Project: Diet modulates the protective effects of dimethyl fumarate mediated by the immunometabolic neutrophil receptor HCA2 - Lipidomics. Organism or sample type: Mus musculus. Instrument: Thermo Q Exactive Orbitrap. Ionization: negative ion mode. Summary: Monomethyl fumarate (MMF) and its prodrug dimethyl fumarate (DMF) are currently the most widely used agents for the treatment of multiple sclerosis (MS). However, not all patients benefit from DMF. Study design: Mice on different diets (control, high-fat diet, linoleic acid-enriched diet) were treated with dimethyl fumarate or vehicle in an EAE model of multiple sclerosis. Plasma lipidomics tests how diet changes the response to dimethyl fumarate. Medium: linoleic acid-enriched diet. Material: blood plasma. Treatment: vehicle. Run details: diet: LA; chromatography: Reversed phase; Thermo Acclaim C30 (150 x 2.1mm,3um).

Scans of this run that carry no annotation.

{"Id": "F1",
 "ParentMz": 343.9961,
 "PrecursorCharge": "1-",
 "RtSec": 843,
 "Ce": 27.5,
 "mz": [91.975,94.857,103.922,105.886,256.016,300.004,311.086,343.994],
 "i": [100.0,23.2,28.4,23.0,40.5,58.4,24.0,37.5]}

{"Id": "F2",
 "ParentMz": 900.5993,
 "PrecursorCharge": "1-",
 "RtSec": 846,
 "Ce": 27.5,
 "mz": [91.976,96.871,112.987,163.043,260.275,494.345],
 "i": [71.2,18.5,100.0,17.9,18.0,21.2]}

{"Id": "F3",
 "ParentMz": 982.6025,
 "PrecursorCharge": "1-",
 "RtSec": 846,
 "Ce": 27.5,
 "mz": [91.971,91.977,103.896,112.987,302.119,331.265,698.393,943.058,944.920,945.383],
 "i": [14.5,44.5,9.0,100.0,9.6,10.8,10.8,9.0,9.0,10.0]}

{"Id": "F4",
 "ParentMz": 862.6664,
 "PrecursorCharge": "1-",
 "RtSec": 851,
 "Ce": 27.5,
 "mz": [68.921,89.025,91.974,119.036,121.860,327.232,340.659,410.365,823.372,829.791],
 "i": [27.5,35.1,100.0,38.1,29.3,43.7,33.8,46.5,32.0,36.2]}

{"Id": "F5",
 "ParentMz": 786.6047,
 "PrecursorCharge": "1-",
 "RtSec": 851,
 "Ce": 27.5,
 "mz": [91.975,115.953,168.044,281.249,281.278,283.265,295.264,297.279,362.233,446.282],
 "i": [24.6,4.6,4.9,100.0,7.5,6.4,12.9,37.5,5.6,4.6]}

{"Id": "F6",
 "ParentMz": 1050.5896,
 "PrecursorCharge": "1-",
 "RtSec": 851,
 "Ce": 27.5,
 "mz": [91.972,91.978,112.987,479.475,726.922,743.343,905.771,937.230,938.833,968.774],
 "i": [12.1,25.5,100.0,8.2,9.0,8.2,8.8,9.8,9.0,9.1]}

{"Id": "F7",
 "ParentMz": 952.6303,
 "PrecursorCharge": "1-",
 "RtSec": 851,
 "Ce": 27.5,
 "mz": [71.079,91.972,91.978,112.987,116.903,133.138,193.185,199.863],
 "i": [13.0,36.2,23.0,100.0,12.4,14.2,11.7,11.2]}

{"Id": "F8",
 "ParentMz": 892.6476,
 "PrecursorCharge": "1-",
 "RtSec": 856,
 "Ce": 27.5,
 "mz": [91.973,283.243,303.234,318.981,327.233,465.040,504.384,522.394,655.892,832.626],
 "i": [50.7,39.7,27.8,17.3,100.0,20.5,22.8,26.6,17.6,21.1]}

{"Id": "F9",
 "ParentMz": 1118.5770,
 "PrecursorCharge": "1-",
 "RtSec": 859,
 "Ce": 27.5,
 "mz": [87.970,91.976,102.980,109.083,112.987,180.975,283.783,437.414,464.246],
 "i": [13.6,90.7,13.9,14.7,100.0,15.1,15.8,17.2,16.5]}

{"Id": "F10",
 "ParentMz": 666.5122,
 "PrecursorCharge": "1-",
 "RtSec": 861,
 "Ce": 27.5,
 "mz": [55.998,78.959,91.974,152.997,241.218,288.293,302.189,377.210,414.942,496.980],
 "i": [4.8,17.7,26.6,31.9,100.0,34.7,5.9,13.8,6.4,7.2]}

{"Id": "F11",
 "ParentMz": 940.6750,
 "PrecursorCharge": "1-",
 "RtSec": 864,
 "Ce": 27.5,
 "mz": [91.976,112.987,114.947,149.026,179.853,196.911,457.665,556.850,916.608,923.923],
 "i": [42.7,100.0,10.4,8.5,8.6,8.7,9.6,12.4,10.4,9.9]}

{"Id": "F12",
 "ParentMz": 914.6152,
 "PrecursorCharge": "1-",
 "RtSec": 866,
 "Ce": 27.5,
 "mz": [91.973,91.978,112.987,113.858,114.937,274.895,280.337,370.237],
 "i": [15.5,16.6,100.0,14.5,12.6,14.5,14.0,12.6]}

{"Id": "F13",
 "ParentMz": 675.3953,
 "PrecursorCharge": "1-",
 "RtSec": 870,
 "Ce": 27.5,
 "mz": [68.979,77.024,88.894,91.974,146.116,266.750],
 "i": [35.1,32.9,32.4,100.0,36.2,36.1]}

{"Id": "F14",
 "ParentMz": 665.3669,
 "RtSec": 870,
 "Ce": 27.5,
 "mz": [52.903,58.998,71.973,91.974,114.983,142.119,311.091,590.692,619.362],
 "i": [33.3,29.3,33.1,100.0,31.0,31.6,37.2,36.7,45.9]}

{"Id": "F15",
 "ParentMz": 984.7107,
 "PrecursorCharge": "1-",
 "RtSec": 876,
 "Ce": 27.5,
 "mz": [72.058,76.896,78.010,91.973,232.279,283.264,303.233,562.027,766.544],
 "i": [7.0,7.1,6.6,22.3,7.5,40.8,100.0,8.0,10.5]}

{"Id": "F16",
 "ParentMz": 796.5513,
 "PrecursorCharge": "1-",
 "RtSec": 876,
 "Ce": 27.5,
 "mz": [91.977,281.249,281.278,305.250,333.281,409.834,464.315,466.759,728.562,733.033],
 "i": [14.6,100.0,7.2,5.7,10.5,3.4,5.7,3.8,7.7,4.0]}

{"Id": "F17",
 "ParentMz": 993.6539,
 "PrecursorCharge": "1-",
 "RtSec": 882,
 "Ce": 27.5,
 "mz": [91.976,112.987,168.043,180.974,797.654],
 "i": [8.4,100.0,3.1,3.9,15.8]}

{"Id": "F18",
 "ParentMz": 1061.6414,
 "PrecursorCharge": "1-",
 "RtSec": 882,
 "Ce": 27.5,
 "mz": [91.973,91.979,112.987,180.974,797.654],
 "i": [6.0,5.3,100.0,8.0,3.2]}

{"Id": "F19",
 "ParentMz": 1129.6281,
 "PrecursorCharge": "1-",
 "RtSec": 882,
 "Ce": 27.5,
 "mz": [91.975,112.987,136.983,180.974,205.078,248.961,551.853,738.315,909.502,999.101],
 "i": [20.5,100.0,3.8,20.7,4.0,13.3,3.3,3.5,4.1,3.8]}

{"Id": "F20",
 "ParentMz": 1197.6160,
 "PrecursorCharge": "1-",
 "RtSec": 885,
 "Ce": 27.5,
 "mz": [91.974,112.987,180.974,198.072,303.863,568.452],
 "i": [72.3,100.0,23.2,14.0,12.7,14.2]}

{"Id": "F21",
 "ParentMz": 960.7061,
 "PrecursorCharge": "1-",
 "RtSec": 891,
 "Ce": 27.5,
 "mz": [91.973,91.979,121.952,185.951,279.233,283.264,291.992,843.339],
 "i": [48.9,22.2,8.8,8.1,100.0,34.6,7.7,9.4]}

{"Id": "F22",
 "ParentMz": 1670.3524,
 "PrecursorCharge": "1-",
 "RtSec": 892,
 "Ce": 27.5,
 "mz": [168.044,797.655,798.659],
 "i": [13.7,100.0,82.2]}

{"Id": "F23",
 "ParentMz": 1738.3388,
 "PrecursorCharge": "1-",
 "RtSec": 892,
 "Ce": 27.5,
 "mz": [168.045,330.620,336.409,361.119,385.641,566.142,797.654,798.658,909.767],
 "i": [8.3,3.4,3.4,3.7,3.9,3.8,100.0,65.6,5.1]}

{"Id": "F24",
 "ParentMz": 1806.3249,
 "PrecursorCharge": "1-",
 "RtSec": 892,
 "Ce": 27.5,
 "mz": [138.542,168.044,190.115,244.528,284.325,356.695,585.029,797.655,798.658],
 "i": [4.7,8.9,5.4,5.6,7.0,7.1,8.3,100.0,43.3]}

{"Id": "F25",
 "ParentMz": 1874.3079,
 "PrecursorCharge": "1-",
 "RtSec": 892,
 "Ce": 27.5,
 "mz": [134.555,216.836,242.119,257.447,285.697,533.980,797.654,1576.708],
 "i": [19.8,26.0,25.6,23.9,27.1,32.7,100.0,41.2]}

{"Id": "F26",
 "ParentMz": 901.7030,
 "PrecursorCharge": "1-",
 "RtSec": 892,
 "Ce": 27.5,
 "mz": [89.025,91.974,168.044,198.151,291.317,315.657,588.776,797.654,893.664],
 "i": [100.0,28.4,20.1,7.0,7.5,7.1,7.7,70.0,8.9]}

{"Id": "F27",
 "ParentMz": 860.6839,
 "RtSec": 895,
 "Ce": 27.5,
 "mz": [78.959,168.044,169.048,281.249,283.264,309.280,508.339,799.666,800.662],
 "i": [6.2,16.2,3.6,8.0,35.0,100.0,4.1,3.6,33.4]}

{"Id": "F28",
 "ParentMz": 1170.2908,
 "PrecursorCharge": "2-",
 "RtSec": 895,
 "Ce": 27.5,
 "mz": [202.581,395.229,1507.947],
 "i": [53.1,85.4,100.0]}

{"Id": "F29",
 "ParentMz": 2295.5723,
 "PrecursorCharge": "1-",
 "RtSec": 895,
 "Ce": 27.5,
 "mz": [179.898,306.083,371.150,432.757,443.054,1482.907,1483.915],
 "i": [11.6,56.6,15.8,14.6,16.9,100.0,52.2]}

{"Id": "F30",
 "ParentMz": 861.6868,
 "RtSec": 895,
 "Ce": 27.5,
 "mz": [91.971,91.978,168.044,281.249,282.252,283.264,284.267,309.280,310.284,801.650],
 "i": [5.9,16.4,9.6,6.1,4.9,37.4,17.9,100.0,68.8,17.6]}

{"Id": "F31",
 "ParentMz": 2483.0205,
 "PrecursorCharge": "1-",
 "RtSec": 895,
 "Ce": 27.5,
 "mz": [374.449,472.837,506.746,687.050,797.657,798.663,813.650,1050.523,1071.891,1097.610],
 "i": [8.8,8.8,9.5,12.0,100.0,16.2,11.1,13.0,11.4,11.4]}

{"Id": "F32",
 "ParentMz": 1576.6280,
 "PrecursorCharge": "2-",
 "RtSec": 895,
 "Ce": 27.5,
 "mz": [306.083,319.031,544.860,797.517,797.655,798.662,1482.905,1483.913,1648.074,1988.553],
 "i": [20.5,5.5,7.4,10.2,100.0,39.7,45.9,25.5,8.6,7.9]}

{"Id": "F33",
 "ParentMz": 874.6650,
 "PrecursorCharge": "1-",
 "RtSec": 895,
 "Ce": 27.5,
 "mz": [61.988,91.971,91.977,123.898,303.749,309.282,367.048,436.513,772.463,797.658],
 "i": [100.0,11.6,27.5,7.7,6.4,13.9,6.9,6.8,7.5,16.4]}

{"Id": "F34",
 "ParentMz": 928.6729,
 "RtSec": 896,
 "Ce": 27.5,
 "mz": [65.073,91.972,91.978,112.987,113.991,215.997,348.316,576.966,647.369,800.662],
 "i": [4.2,18.2,22.3,100.0,5.1,4.9,4.6,4.6,5.1,8.0]}

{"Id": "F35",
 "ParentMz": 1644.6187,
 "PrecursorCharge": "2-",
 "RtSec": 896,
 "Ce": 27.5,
 "mz": [287.557,302.169,306.083,494.417,797.655,1482.897,1483.906,1484.928,1630.416],
 "i": [22.3,19.9,49.9,22.1,69.1,91.1,100.0,31.2,32.6]}

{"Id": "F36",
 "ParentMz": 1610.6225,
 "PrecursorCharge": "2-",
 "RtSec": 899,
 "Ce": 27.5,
 "mz": [281.250,326.430,395.685,643.333,797.655,1128.757,1482.892,1483.897,1747.776,2269.331],
 "i": [85.3,52.4,50.3,64.3,100.0,63.2,76.0,78.1,70.6,74.8]}

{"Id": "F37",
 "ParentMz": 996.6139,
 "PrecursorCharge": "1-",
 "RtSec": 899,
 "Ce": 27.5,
 "mz": [91.973,91.979,112.987,559.409],
 "i": [14.2,12.0,100.0,7.4]}

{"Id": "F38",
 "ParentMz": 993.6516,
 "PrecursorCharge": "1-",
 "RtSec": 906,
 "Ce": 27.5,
 "mz": [91.974,112.987,125.050,217.745,262.876,347.962,366.868,486.391,797.654,876.104],
 "i": [18.9,100.0,3.8,3.7,4.0,3.9,3.9,4.7,20.1,4.4]}

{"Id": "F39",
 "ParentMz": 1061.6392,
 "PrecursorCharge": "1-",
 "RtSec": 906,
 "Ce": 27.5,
 "mz": [73.965,91.976,112.987,138.081,154.048,180.974,190.085,238.275,325.806],
 "i": [5.1,33.2,100.0,5.1,5.6,11.6,5.9,5.5,6.6]}

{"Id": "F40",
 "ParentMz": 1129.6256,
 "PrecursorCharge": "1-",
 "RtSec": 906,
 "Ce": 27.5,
 "mz": [91.973,91.979,110.980,112.987,180.974,483.092,684.104,864.930,867.258,967.103],
 "i": [31.3,21.1,12.6,100.0,20.4,11.5,12.1,12.2,13.3,13.4]}

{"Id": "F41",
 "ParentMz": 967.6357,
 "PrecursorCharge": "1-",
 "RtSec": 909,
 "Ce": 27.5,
 "mz": [91.972,91.979,112.987,180.974,567.104,711.112,771.644,840.186,939.433],
 "i": [7.4,7.4,100.0,6.7,3.2,3.1,14.9,3.0,3.2]}

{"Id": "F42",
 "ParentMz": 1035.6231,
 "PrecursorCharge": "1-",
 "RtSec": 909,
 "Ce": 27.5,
 "mz": [91.974,112.987,132.928,180.974,284.933,446.470,452.726,557.804,600.057],
 "i": [17.7,100.0,3.6,7.4,4.1,3.9,4.9,4.4,4.3]}

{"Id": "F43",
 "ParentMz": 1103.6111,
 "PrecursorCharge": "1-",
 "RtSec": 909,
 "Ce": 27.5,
 "mz": [91.976,112.987,180.975,221.155,222.160,236.106,237.111,248.962,293.177,482.448],
 "i": [22.7,100.0,14.5,45.1,7.4,65.3,7.6,12.2,14.8,6.6]}

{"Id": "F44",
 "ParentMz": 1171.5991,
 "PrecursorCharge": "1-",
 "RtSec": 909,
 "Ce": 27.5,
 "mz": [91.977,112.987,180.974,248.960,526.089,537.135,606.353,688.728,885.523,1070.674],
 "i": [62.3,100.0,22.3,12.5,13.1,15.7,12.6,12.8,13.8,15.0]}

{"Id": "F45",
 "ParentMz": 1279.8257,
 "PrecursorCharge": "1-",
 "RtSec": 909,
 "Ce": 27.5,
 "mz": [91.971,91.977,149.882,306.082,952.216],
 "i": [70.9,100.0,34.9,87.0,47.3]}

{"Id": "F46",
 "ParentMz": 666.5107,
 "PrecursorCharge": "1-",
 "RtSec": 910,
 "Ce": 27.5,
 "mz": [78.960,91.973,137.015,152.997,176.008,241.218,288.292,377.212,378.390,561.593],
 "i": [31.4,43.1,10.5,38.6,10.0,100.0,37.7,18.6,10.6,13.5]}

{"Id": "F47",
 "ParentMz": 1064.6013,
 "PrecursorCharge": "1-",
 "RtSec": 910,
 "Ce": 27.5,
 "mz": [91.978,96.977,112.987,238.829,438.922,600.412,868.750],
 "i": [51.3,12.7,100.0,14.3,17.2,17.6,14.8]}

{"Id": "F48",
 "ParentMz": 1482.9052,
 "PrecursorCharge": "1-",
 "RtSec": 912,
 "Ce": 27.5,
 "mz": [135.949,277.128,306.081,755.480,1154.274,1482.894],
 "i": [40.4,63.9,72.4,49.5,56.0,100.0]}

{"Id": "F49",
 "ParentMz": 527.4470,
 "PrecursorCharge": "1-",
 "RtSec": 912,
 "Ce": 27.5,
 "mz": [82.000,91.977,417.044,527.447],
 "i": [0.9,1.7,1.2,100.0]}

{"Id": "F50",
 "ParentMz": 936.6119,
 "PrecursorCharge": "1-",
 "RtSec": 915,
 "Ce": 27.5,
 "mz": [82.947,91.977,99.905,126.906,126.937,127.003,303.234,628.975,746.306],
 "i": [46.6,35.9,9.1,40.0,100.0,32.1,38.3,9.8,10.1]}

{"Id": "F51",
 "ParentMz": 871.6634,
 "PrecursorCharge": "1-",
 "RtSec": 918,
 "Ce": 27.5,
 "mz": [61.988,91.978],
 "i": [100.0,3.8]}

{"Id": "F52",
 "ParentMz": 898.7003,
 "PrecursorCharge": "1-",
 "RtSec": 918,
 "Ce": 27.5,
 "mz": [89.025,91.974],
 "i": [100.0,8.4]}

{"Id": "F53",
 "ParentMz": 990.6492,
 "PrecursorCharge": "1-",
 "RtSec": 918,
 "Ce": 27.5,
 "mz": [82.000,91.942,91.976,112.987,160.902,297.886,336.884,350.338,457.948,460.357],
 "i": [7.5,9.1,55.0,100.0,8.6,7.9,8.4,8.7,10.0,10.6]}

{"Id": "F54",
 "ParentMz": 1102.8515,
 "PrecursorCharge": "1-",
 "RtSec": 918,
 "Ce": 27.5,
 "mz": [91.971,91.976,101.031,102.134,112.987,220.148,221.155,236.106,293.177,1033.841],
 "i": [7.0,29.9,5.5,6.4,8.5,14.5,69.1,100.0,36.8,7.6]}

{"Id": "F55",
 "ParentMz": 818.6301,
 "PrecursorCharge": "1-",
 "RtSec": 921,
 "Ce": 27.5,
 "mz": [91.977,121.128,130.065,281.249,695.004,758.602],
 "i": [100.0,21.3,21.2,23.3,23.6,21.9]}

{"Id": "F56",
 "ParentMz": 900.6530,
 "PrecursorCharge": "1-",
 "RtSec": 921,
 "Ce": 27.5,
 "mz": [89.025,91.975,112.987,155.816,192.068,247.138,382.968,645.270,772.635,782.089],
 "i": [57.8,47.8,100.0,8.7,9.1,9.1,11.2,11.4,15.7,9.5]}

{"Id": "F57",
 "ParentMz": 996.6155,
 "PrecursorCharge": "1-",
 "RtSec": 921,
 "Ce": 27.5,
 "mz": [91.974,112.987,121.845,295.767,437.458],
 "i": [49.7,100.0,9.2,8.9,10.0]}

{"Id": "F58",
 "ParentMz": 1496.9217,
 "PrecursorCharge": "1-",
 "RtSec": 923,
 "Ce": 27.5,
 "mz": [171.924,306.082,701.258,1044.368,1188.125,1496.905],
 "i": [32.0,91.2,38.2,39.5,45.4,100.0]}

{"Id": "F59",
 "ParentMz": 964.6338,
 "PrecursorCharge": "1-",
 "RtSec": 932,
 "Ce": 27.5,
 "mz": [91.110,91.976,100.905,112.987,184.964,191.202,242.088],
 "i": [14.7,100.0,17.2,70.6,19.7,16.5,19.0]}

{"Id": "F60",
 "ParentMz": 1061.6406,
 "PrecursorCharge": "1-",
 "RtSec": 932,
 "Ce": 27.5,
 "mz": [91.973,91.979,112.987,180.974,219.819,349.363,423.153,640.176,997.334,1060.056],
 "i": [22.2,11.3,100.0,9.2,7.1,6.5,6.5,7.0,7.3,8.3]}

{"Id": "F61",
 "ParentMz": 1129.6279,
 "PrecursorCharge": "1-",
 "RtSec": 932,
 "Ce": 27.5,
 "mz": [91.975,112.987,131.066,149.037,180.975,235.014,248.960,249.933,594.068,712.655],
 "i": [59.1,100.0,9.4,11.2,16.9,9.0,16.1,9.1,11.2,11.1]}

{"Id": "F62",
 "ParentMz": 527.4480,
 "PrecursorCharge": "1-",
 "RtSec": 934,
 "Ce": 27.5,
 "mz": [58.608,527.447],
 "i": [5.3,100.0]}

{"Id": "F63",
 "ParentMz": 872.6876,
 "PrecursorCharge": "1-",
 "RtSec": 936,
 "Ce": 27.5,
 "mz": [63.926,72.906,89.025,91.974,91.979,96.039,219.768,402.194,624.115],
 "i": [29.0,25.2,84.5,100.0,28.3,28.7,34.7,30.7,32.1]}

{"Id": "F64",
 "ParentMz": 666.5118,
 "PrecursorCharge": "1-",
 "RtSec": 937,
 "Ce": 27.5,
 "mz": [78.959,90.108,91.977,152.997,241.218,288.292,332.128,377.208],
 "i": [17.1,9.0,22.3,46.5,100.0,38.4,12.2,13.5]}

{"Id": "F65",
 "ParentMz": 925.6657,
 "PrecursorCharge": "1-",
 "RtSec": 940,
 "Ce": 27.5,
 "mz": [91.977,112.987,383.237,564.405,721.285,797.661],
 "i": [22.9,100.0,6.1,6.2,7.1,14.2]}

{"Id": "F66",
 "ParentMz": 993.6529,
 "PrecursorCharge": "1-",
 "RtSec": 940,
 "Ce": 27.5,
 "mz": [72.066,91.971,91.977,112.987,137.964,576.121,686.758,703.371,797.651,955.733],
 "i": [8.1,12.6,32.2,100.0,8.7,8.8,8.3,8.8,21.4,9.0]}

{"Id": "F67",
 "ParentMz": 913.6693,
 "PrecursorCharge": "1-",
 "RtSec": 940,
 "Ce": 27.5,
 "mz": [91.975,112.987,138.830,170.031,289.169,361.313,362.316,614.250,651.810,785.650],
 "i": [37.0,100.0,13.0,11.8,13.1,30.4,19.1,13.4,13.1,16.1]}

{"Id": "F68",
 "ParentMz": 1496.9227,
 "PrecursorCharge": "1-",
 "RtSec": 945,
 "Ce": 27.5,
 "mz": [295.164,306.084,317.174,372.885,591.984,592.072,986.754,1189.845,1475.424,1496.906],
 "i": [25.7,100.0,23.2,25.3,28.5,25.8,26.8,35.2,27.5,77.4]}

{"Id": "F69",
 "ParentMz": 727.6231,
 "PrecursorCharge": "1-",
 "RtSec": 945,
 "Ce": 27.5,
 "mz": [61.988,91.971,91.976,162.929,190.227,369.258,397.839,471.104,526.037,648.037],
 "i": [100.0,5.9,25.1,5.8,6.3,6.2,6.2,6.7,5.9,6.5]}

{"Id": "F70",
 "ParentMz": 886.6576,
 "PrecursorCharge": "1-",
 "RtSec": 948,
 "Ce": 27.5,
 "mz": [72.960,91.975,179.994,279.233,333.890,339.325,419.057,438.987],
 "i": [5.3,25.2,6.1,100.0,6.8,34.3,6.5,6.5]}

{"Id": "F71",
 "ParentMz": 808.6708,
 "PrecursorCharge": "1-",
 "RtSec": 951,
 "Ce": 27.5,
 "mz": [59.014,71.014,89.025,91.974,101.026,113.026,119.036,305.249,359.294,392.391],
 "i": [89.4,56.9,99.6,100.0,67.4,70.7,50.1,68.2,68.1,60.0]}

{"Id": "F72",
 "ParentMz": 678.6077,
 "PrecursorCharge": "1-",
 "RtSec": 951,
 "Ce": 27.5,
 "mz": [56.900,61.090,91.978,390.371,631.471],
 "i": [25.8,22.4,100.0,39.0,36.4]}

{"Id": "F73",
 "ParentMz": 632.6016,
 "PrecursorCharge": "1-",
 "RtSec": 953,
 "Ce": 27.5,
 "mz": [91.974,152.200,170.188,177.155,204.219,300.671,333.789,390.376,509.531,632.607],
 "i": [100.0,23.6,23.8,24.1,26.5,24.3,29.4,89.2,31.9,55.1]}

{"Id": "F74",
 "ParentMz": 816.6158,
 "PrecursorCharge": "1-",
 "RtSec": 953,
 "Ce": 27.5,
 "mz": [91.977,136.114,281.249,346.300,816.614],
 "i": [18.1,5.3,100.0,5.6,12.5]}

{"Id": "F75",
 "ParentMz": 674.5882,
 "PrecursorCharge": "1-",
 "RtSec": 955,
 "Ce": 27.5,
 "mz": [59.975,91.978,170.144,267.227,387.944,395.263],
 "i": [22.3,100.0,29.2,33.0,35.4,32.4]}

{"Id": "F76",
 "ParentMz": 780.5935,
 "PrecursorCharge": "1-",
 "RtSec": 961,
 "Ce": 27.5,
 "mz": [58.947,62.900,91.974,305.248,454.894,469.851,474.338,492.346],
 "i": [4.2,4.3,19.1,100.0,5.1,5.1,5.5,11.1]}

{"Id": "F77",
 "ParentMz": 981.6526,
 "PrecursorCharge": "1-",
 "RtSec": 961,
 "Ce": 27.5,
 "mz": [91.975,112.987,180.974,785.657],
 "i": [9.1,100.0,4.5,17.9]}

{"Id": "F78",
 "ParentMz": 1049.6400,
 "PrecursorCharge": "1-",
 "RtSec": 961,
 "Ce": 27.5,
 "mz": [91.972,91.978,112.987,180.974,785.656,1023.390],
 "i": [4.6,6.7,100.0,7.8,4.6,3.1]}

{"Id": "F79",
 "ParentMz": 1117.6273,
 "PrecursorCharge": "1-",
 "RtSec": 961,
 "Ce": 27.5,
 "mz": [91.973,91.979,112.987,180.975,248.961,468.093,658.263,708.386],
 "i": [14.1,4.7,100.0,16.4,13.5,3.2,3.5,3.5]}

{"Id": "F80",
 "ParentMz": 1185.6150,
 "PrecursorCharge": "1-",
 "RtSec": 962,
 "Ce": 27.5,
 "mz": [91.974,91.980,92.939,112.987,180.974,248.961,317.707,386.662,646.276,951.232],
 "i": [21.8,7.0,4.6,100.0,15.5,20.4,6.0,4.8,4.6,5.2]}

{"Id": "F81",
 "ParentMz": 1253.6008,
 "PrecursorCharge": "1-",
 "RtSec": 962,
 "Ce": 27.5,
 "mz": [91.971,91.977,112.987,180.974,229.998,248.960,385.729,756.630,756.777,1161.114],
 "i": [10.4,29.8,100.0,27.8,7.6,43.1,7.3,8.1,7.3,7.6]}

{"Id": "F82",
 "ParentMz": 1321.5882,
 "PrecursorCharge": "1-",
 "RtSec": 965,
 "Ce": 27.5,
 "mz": [91.975,112.987,180.974,248.960,334.331,549.735,550.296,710.933,1304.540],
 "i": [81.2,100.0,19.9,66.0,12.2,14.6,13.5,13.9,13.7]}

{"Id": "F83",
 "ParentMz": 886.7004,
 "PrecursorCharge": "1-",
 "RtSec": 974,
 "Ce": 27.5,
 "mz": [89.025,91.976,95.956,192.951,279.234,691.146,739.691,824.198],
 "i": [100.0,18.5,3.9,4.5,5.7,4.9,5.0,4.9]}

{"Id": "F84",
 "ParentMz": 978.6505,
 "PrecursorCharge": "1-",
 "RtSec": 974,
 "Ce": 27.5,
 "mz": [91.974,101.132,112.987,337.913,518.431],
 "i": [44.9,12.3,100.0,11.9,13.8]}

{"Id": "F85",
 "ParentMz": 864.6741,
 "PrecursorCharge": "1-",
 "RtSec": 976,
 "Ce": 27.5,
 "mz": [91.975,207.788,369.662,634.615],
 "i": [100.0,23.0,23.4,31.4]}

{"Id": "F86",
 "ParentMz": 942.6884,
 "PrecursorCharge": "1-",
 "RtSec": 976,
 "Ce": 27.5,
 "mz": [91.975,112.987,650.868,693.363,716.212,745.982],
 "i": [28.8,100.0,10.2,9.7,9.9,10.5]}

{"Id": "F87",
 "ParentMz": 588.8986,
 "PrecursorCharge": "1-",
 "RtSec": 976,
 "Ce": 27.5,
 "mz": [51.964,91.973,91.978,112.987,248.961,379.431,474.331],
 "i": [34.2,43.4,49.9,100.0,79.2,41.6,47.0]}

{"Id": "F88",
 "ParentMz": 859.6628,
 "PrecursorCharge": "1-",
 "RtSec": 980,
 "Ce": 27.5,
 "mz": [61.988,91.973,160.019,168.045,203.186,217.818,239.230,297.755,799.670],
 "i": [100.0,12.0,3.2,6.2,3.3,3.3,3.3,3.0,16.4]}

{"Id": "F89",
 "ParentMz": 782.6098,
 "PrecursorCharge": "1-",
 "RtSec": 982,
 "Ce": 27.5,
 "mz": [91.037,91.977,103.911,305.249,335.297,394.006,494.363,578.083,584.877],
 "i": [4.7,13.3,4.7,100.0,33.7,5.8,10.2,5.8,6.5]}

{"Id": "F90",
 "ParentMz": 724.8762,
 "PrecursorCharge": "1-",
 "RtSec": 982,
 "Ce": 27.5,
 "mz": [91.975,233.020,248.959,278.871,286.289,313.177,387.702,456.559,501.179],
 "i": [100.0,52.1,73.5,52.9,54.9,49.4,47.1,57.6,62.7]}

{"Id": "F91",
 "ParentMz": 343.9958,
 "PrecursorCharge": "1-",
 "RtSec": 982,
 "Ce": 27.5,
 "mz": [91.973,91.978,138.115,239.211,256.016,257.726,300.005,343.995],
 "i": [59.7,35.6,25.5,29.5,37.4,28.6,100.0,63.7]}

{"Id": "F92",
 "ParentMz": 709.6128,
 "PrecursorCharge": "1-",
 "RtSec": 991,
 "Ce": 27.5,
 "mz": [61.988,91.974,144.891,205.107,372.315,455.028,615.693,670.027],
 "i": [100.0,18.1,4.8,4.6,6.2,5.8,5.3,6.4]}

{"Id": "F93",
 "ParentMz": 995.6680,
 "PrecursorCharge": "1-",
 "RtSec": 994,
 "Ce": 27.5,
 "mz": [91.977,112.987,128.166,264.956,278.221,393.271,710.094,799.674,820.438],
 "i": [37.2,100.0,9.3,10.3,10.6,11.2,12.0,15.0,14.6]}

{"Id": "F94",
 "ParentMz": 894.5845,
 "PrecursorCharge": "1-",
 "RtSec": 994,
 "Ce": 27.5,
 "mz": [91.975,187.051,202.799,281.249,296.985,328.804,357.392,494.362,637.572,758.608],
 "i": [54.2,11.9,12.1,100.0,10.9,11.6,11.6,12.8,12.0,44.1]}

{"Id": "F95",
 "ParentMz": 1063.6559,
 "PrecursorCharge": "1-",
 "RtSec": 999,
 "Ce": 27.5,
 "mz": [91.977,112.987,178.183,180.974,248.961,303.117,308.223,311.924,315.732,799.671],
 "i": [18.3,100.0,3.6,8.5,3.6,4.0,3.9,4.1,3.6,5.3]}

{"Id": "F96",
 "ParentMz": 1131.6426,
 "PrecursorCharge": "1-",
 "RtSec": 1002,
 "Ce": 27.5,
 "mz": [91.976,112.987,180.974,248.961,748.758,793.507,945.120],
 "i": [17.6,100.0,15.8,12.4,3.1,3.0,3.5]}

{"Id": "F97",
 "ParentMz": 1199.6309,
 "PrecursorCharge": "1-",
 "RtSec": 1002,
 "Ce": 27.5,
 "mz": [91.976,112.987,180.974,238.269,248.960,579.749,1005.220,1133.816],
 "i": [16.9,100.0,20.5,5.2,23.7,4.5,6.0,6.5]}

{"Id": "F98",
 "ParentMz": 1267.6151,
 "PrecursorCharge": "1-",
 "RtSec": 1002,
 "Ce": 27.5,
 "mz": [91.972,91.978,112.987,180.974,248.961,296.807,356.932,415.302,478.248,715.472],
 "i": [13.6,10.1,100.0,27.4,39.5,6.4,6.9,6.4,6.9,6.2]}

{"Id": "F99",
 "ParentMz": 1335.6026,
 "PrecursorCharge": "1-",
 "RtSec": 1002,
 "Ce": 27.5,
 "mz": [112.987,180.974,248.961,316.948,520.809,662.792,785.710,943.369,1111.044,1155.662],
 "i": [100.0,20.0,64.8,18.4,11.7,13.3,13.3,14.6,12.3,12.2]}

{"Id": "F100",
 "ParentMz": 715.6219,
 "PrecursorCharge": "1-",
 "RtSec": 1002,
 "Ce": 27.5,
 "mz": [50.049,61.988,91.974,91.979,151.174,224.822,312.019,314.092,641.802],
 "i": [8.9,100.0,49.1,22.5,13.1,12.2,13.7,13.9,16.5]}
